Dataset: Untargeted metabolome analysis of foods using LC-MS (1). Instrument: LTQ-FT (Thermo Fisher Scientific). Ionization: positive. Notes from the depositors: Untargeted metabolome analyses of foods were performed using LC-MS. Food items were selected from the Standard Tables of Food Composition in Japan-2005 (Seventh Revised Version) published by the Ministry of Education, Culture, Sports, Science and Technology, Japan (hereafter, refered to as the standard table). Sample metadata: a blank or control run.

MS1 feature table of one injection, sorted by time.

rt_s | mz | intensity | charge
6309 | 559.013 | 2.8e3 | -
6309 | 670.708 | 2.8e3 | -
6309 | 482.207 | 2.7e3 | -
6309 | 737.588 | 2.6e3 | -
6309 | 564.717 | 2.6e3 | -
6309 | 958.395 | 2.6e3 | -
6309 | 749.419 | 2.5e3 | -
6309 | 747.861 | 2.5e3 | -
6309 | 211.003 | 2.5e3 | -
6310 | 394.572 | 4.7e3 | -
6310 | 394.559 | 4.7e3 | -
6310 | 186.956 | 3.3e3 | -
6310 | 563.537 | 3.1e3 | -
6310 | 301.888 | 3.0e3 | -
6310 | 480.169 | 2.9e3 | -
6310 | 282.910 | 2.8e3 | -
6312 | 424.909 | 6.0e3 | -
6312 | 283.918 | 3.8e3 | -
6312 | 460.317 | 3.5e3 | -
6312 | 620.660 | 2.8e3 | -
6312 | 368.256 | 2.7e3 | -
6313 | 258.886 | 6.0e3 | -
6313 | 394.562 | 5.9e3 | -
6313 | 460.321 | 4.4e3 | -
6313 | 429.733 | 4.0e3 | -
6313 | 739.488 | 3.4e3 | -
6315 | 552.391 | 6.0e3 | -
6315 | 394.567 | 5.3e3 | -
6315 | 424.915 | 4.9e3 | -
6315 | 502.173 | 3.5e3 | -
6315 | 1104.748 | 3.5e3 | -
6315 | 546.660 | 2.8e3 | -
6315 | 646.586 | 2.4e3 | -
6318 | 424.929 | 3.7e3 | -
6320 | 596.636 | 3.8e3 | -
6320 | 497.720 | 2.5e3 | -
6322 | 479.709 | 3.5e3 | -
6324 | 789.110 | 3.8e3 | -
6324 | 280.868 | 3.2e3 | -
6324 | 467.800 | 3.2e3 | -
6327 | 613.783 | 6.1e3 | -
6327 | 789.147 | 4.8e3 | -
6327 | 552.409 | 4.0e3 | -
6327 | 280.867 | 3.0e3 | -
6331 | 613.764 | 3.8e3 | -
6331 | 479.709 | 3.4e3 | -
6333 | 471.795 | 4.5e3 | -
6338 | 690.473 | 3.8e3 | -
